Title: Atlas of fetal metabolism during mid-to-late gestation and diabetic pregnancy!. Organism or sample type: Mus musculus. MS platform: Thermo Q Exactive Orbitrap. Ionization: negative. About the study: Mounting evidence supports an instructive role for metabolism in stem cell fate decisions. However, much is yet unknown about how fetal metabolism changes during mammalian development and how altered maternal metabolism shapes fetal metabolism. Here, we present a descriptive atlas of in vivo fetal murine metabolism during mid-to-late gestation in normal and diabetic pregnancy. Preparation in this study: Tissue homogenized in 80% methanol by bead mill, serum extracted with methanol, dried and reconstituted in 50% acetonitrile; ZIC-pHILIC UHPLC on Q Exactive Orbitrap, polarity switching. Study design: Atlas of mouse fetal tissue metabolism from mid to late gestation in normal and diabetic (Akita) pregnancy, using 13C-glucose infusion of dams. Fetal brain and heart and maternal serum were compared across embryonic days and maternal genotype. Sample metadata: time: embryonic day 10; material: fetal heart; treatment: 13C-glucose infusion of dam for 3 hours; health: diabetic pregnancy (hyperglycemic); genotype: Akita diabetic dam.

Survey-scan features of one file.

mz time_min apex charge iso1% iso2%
101.0111 15.79 4.7e5 - - -
189.0068 15.79 4.5e5 - - -
96.9872 15.85 1.3e6 - - -
824.7263 15.85 1.3e6 1 12 6
930.6908 15.85 7.3e5 - - -
665.7794 15.85 6.7e5 - - -
559.8147 15.85 6.7e5 - - -
122.9627 15.85 4.5e5 - - -
101.9878 15.85 4.3e5 - - -
188.9389 15.89 7.2e7 1 2 1
122.9666 15.89 7.1e7 1 1 1
228.9319 15.89 5.8e7 1 2 1
294.9039 15.89 2.9e7 1 3 2
166.9567 15.89 2.3e7 1 2 1
334.8966 15.89 2.3e7 1 4 2
206.9497 15.89 2.2e7 1 2 1
140.9772 15.89 2.0e7 1 1 1
400.8683 15.89 2.0e7 1 5 2
184.9674 15.89 1.9e7 1 2 2
162.9594 15.89 1.5e7 1 1 1
312.9147 15.89 9.7e6 1 3 2
144.9746 15.89 7.9e6 1 2 1
440.8608 15.89 6.3e6 1 4 2
171.9598 15.89 6.1e6 1 2 -
347.8861 15.89 5.3e6 1 5 -
272.9222 15.89 5.2e6 1 4 2
367.8824 15.89 4.0e6 1 7 -
506.8323 15.89 3.6e6 1 6 3
612.7970 15.89 3.0e6 1 7 5
277.9250 15.89 2.2e6 - - -
145.9827 15.89 1.8e6 - - -
268.9248 15.89 1.6e6 - - -
546.8251 15.89 1.5e6 1 7 -
237.9323 15.89 1.4e6 - - -
484.8507 15.89 1.2e6 1 7 -
718.7617 15.89 1.1e6 1 10 -
246.9426 15.89 1.0e6 - - -
356.9045 15.89 8.5e5 - - -
253.9274 15.89 7.4e5 - - -
187.9548 15.89 7.0e5 - - -
343.8967 15.89 6.8e5 - - -
165.9727 15.89 5.7e5 - - -
147.9620 15.89 5.3e5 - - -
100.9582 15.89 4.6e5 - - -
359.8919 15.89 4.5e5 - - -
293.9202 15.89 4.4e5 - - -
378.8864 15.95 1.4e6 - - -
100.0005 15.95 7.4e5 - - -
82.9736 15.95 6.0e5 - - -
314.9004 15.95 5.8e5 - - -
122.9713 15.95 5.5e5 - - -
122.9616 15.95 5.2e5 - - -
123.0033 15.95 5.1e5 - - -
440.8863 15.95 5.1e5 - - -
228.9437 15.95 4.5e5 - - -
188.9478 15.95 4.4e5 - - -
348.3878 15.95 4.4e5 2 59 -
101.0119 15.95 4.3e5 - - -
189.0088 15.95 4.1e5 - - -
100.9845 15.99 4.3e7 - - -
80.0106 15.99 9.9e5 - - -
562.7990 15.99 4.5e5 - - -
188.9112 15.99 3.9e5 - - -
416.8423 16.05 3.4e6 1 6 6
456.8349 16.05 1.3e6 1 6 7
355.8733 16.05 1.1e6 - - -
408.8554 16.05 9.4e5 - - -
522.8064 16.05 9.3e5 - - -
375.8694 16.05 8.2e5 - - -
628.7711 16.05 5.9e5 - - -
500.8249 16.05 4.4e5 - - -
122.9813 16.05 4.3e5 - - -
122.9517 16.05 4.2e5 - - -
244.9060 16.11 1.0e7 1 3 7
310.8780 16.11 6.5e6 1 3 6
350.8705 16.11 4.0e6 1 3 6
288.8961 16.11 1.7e6 1 4 8
372.8783 16.11 4.0e5 - - -
328.8884 16.11 3.9e5 - - -
204.9130 16.16 2.0e7 1 2 6
72.9686 16.16 3.9e6 - - -
432.8161 16.16 1.5e6 1 6 12
222.9237 16.16 8.5e5 - - -
187.9339 16.16 6.2e5 - - -
472.8086 16.16 4.9e5 - - -
538.7804 16.16 4.6e5 - - -
178.9334 16.16 4.0e5 - - -
138.9406 16.22 1.5e7 1 1 7
182.9309 16.22 8.1e6 1 2 7
260.8801 16.22 3.8e6 1 2 13
200.9416 16.22 3.2e6 1 3 7
326.8518 16.22 2.5e6 1 3 13
156.9513 16.22 2.3e6 - - -
366.8443 16.22 1.5e6 1 4 14
304.8700 16.22 1.0e6 - - -
116.9586 16.28 1.7e7 1 1 7
220.8871 16.28 6.6e6 1 2 14
160.9487 16.28 5.9e6 1 2 6
198.9049 16.28 2.2e6 1 2 14
154.9146 16.28 1.4e6 - - -
